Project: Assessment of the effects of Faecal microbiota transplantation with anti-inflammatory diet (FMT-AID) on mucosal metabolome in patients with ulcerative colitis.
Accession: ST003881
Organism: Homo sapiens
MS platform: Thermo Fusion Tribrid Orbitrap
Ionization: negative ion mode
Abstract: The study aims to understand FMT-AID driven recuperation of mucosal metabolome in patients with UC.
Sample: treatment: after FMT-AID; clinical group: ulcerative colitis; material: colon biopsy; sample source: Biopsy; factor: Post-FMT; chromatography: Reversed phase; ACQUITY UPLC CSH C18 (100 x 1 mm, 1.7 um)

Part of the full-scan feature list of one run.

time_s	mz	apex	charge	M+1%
536	153.0192	1.3e4	-	-
536	187.0876	1.2e4	-	-
536	183.0298	1.1e4	-	-
536	312.9928	1.1e4	-	-
538	692.8375	6.1e4	2	83
538	260.9165	4.0e4	-	-
538	409.2238	3.2e4	-	-
538	403.1976	3.0e4	-	-
538	148.9389	2.4e4	-	-
538	299.0266	2.2e4	-	-
538	185.9111	2.1e4	-	-
538	289.1658	1.7e4	-	-
538	241.0121	1.5e4	-	-
538	239.0929	1.4e4	-	-
540	223.0976	1.7e5	1	13
540	493.1542	1.6e5	-	-
540	424.1983	1.1e5	-	-
540	397.1789	7.4e4	-	-
540	309.1706	4.6e4	-	-
540	617.7381	2.1e4	2	84
540	339.1817	1.7e4	-	-
540	159.9468	1.0e4	-	-
541	259.1817	4.6e4	-	-
541	302.1976	3.6e4	-	-
541	116.9304	3.5e4	-	-
541	365.1973	3.4e4	-	-
541	208.9215	3.0e4	-	-
541	381.2036	2.4e4	-	-
541	141.0919	1.8e4	-	-
541	197.1182	1.8e4	-	-
541	196.0615	1.7e4	-	-
541	374.9069	1.6e4	-	-
541	299.0531	1.4e4	-	-
541	315.1816	1.1e4	-	-
541	88.0402	1.0e4	-	-
543	183.1025	9.1e4	-	-
543	541.2663	4.5e4	-	-
543	663.3187	4.4e4	-	-
543	384.9358	4.4e4	-	-
543	112.9874	2.1e4	-	-
543	330.8996	1.5e4	-	-
543	374.2554	1.5e4	-	-
543	259.1188	1.2e4	-	-
543	232.0002	1.1e4	-	-
543	401.9259	1.1e4	-	-
545	253.1083	2.0e5	-	-
545	154.9904	1.5e5	-	-
545	272.1870	1.4e5	-	-
545	240.0514	1.3e5	1	11
545	395.1828	1.1e5	-	-
545	450.2074	8.6e4	1	23
545	209.0819	5.2e4	-	-
545	156.9874	4.9e4	-	-
545	287.1503	3.7e4	-	-
545	166.0508	2.7e4	-	-
545	287.0695	2.5e4	-	-
545	309.1020	2.2e4	-	-
545	116.9257	2.0e4	-	-
545	341.1146	1.8e4	-	-
547	404.2659	1.3e5	-	-
547	469.2464	5.8e4	-	-
547	215.1652	5.7e4	-	-
547	283.1554	4.3e4	-	-
547	225.1132	2.7e4	-	-
547	379.1880	2.1e4	-	-
547	299.0313	2.0e4	-	-
547	261.1134	1.6e4	-	-
547	413.2551	1.6e4	-	-
547	353.2012	1.3e4	-	-
547	231.1602	1.1e4	-	-
548	385.2238	1.3e5	-	-
548	215.0514	7.3e4	-	-
548	417.2136	5.7e4	-	-
548	327.1354	3.1e4	-	-
548	208.0616	2.9e4	-	-
548	539.2506	2.9e4	-	-
548	120.0123	2.8e4	-	-
548	188.9862	2.0e4	-	-
548	462.2998	1.9e4	-	-
548	273.1710	1.6e4	-	-
548	195.0662	1.6e4	-	-
548	362.9412	1.5e4	-	-
548	200.8588	1.3e4	-	-
548	375.1570	1.2e4	-	-
550	401.0883	8.2e4	-	-
550	223.1340	4.5e4	-	-
550	819.3839	3.0e4	-	-
550	235.0977	3.0e4	-	-
550	676.1637	2.8e4	-	-
550	309.1749	2.5e4	-	-
550	271.1554	2.4e4	-	-
550	222.0772	1.9e4	-	-
550	164.0716	1.5e4	-	-
550	383.2081	1.4e4	-	-
550	514.2859	1.3e4	-	-
552	640.2921	1.6e5	1	33
552	173.1182	1.6e5	-	-
552	316.2132	4.0e4	-	-
552	283.0209	3.6e4	-	-
552	267.0878	3.4e4	-	-
552	255.0728	2.7e4	-	-
552	197.0203	2.3e4	-	-
552	662.2740	2.2e4	-	-
552	225.0325	2.1e4	-	-
552	540.3313	1.3e4	-	-
552	283.2645	1.1e4	-	-
554	259.0284	2.1e5	1	11
554	289.0697	1.1e5	-	-
554	237.1135	9.1e4	-	-
554	417.1902	5.3e4	-	-
554	325.1665	4.0e4	-	-
554	307.0221	2.4e4	-	-
554	568.2667	1.7e4	-	-
554	588.3318	1.7e4	-	-
554	359.0348	1.6e4	-	-
554	281.0605	1.3e4	-	-
555	253.1447	2.2e5	1	13
555	241.1448	9.3e4	-	-
555	199.1339	7.5e4	-	-
555	187.0070	7.2e4	-	-
555	225.1497	7.0e4	-	-
555	211.1340	4.4e4	-	-
555	415.2708	3.3e4	-	-
555	297.1707	2.4e4	-	-
555	100.9347	1.9e4	-	-
555	331.1126	1.8e4	-	-
557	227.1290	1.7e5	1	10
557	187.1339	1.5e5	-	-
557	289.1061	1.2e5	-	-
557	278.1530	8.8e4	-	-
557	169.0869	8.8e4	-	-
557	437.2163	8.6e4	-	-
557	367.2132	6.7e4	-	-
557	221.1184	6.4e4	-	-
557	335.1019	6.2e4	-	-
557	357.0936	5.6e4	-	-
557	353.1969	5.1e4	-	-
557	389.1744	4.5e4	-	-
557	201.1496	3.5e4	-	-
557	259.1553	2.5e4	-	-
557	203.1289	1.9e4	-	-
557	509.2400	1.7e4	-	-
557	267.1242	1.2e4	-	-
559	449.2189	1.4e5	-	-
559	294.1845	1.0e5	-	-
559	431.2294	9.6e4	-	-
559	411.2394	5.8e4	-	-
559	405.2057	3.7e4	-	-
559	371.2443	2.5e4	-	-
559	297.1350	1.9e4	-	-
559	269.1762	1.8e4	-	-
559	429.2501	1.7e4	-	-
559	134.9217	1.4e4	-	-
559	75.0085	1.1e4	-	-
560	286.2027	2.1e5	-	-
560	136.8915	1.1e5	-	-
560	650.1403	1.0e5	1	40
560	430.2817	5.3e4	-	-
560	135.8946	3.5e4	-	-
560	750.1392	3.3e4	-	-
560	451.2322	3.2e4	-	-
560	432.2246	3.2e4	-	-
560	153.8685	2.7e4	-	-
560	241.1812	2.6e4	-	-
560	210.0772	1.3e4	-	-
560	137.8917	1.2e4	-	-
562	658.1739	1.8e5	1	36
562	682.1509	1.1e5	1	37
562	351.2305	1.1e5	-	-
562	632.1741	1.0e5	1	35
562	73.3521	9.0e4	-	-
562	728.1570	6.6e4	-	-
562	177.0921	6.0e4	-	-
562	357.0621	5.4e4	-	-
562	524.2445	4.1e4	-	-
562	73.3527	3.8e4	-	-
562	179.1076	3.5e4	-	-
562	469.1544	3.3e4	-	-
562	668.1717	2.8e4	-	-
562	409.2241	2.5e4	-	-
564	487.1934	1.8e5	1	27
564	409.1771	1.5e5	-	-
564	233.1185	1.5e5	-	-
564	436.1960	1.4e5	-	-
564	271.2071	1.1e5	-	-
564	189.1285	1.0e5	-	-
564	668.4578	9.3e4	1	50
564	524.2797	5.9e4	-	-
564	434.1408	5.7e4	-	-
564	209.0820	5.1e4	-	-
564	327.2184	3.2e4	-	-
564	301.1660	2.3e4	-	-
564	287.1867	1.5e4	-	-
566	421.2222	1.6e5	-	-
566	389.2106	1.2e5	-	-
566	335.2234	9.8e4	-	-
566	239.0598	9.2e4	-	-
566	416.2299	7.8e4	-	-
566	464.1841	7.2e4	1	20
566	293.1799	4.4e4	-	-
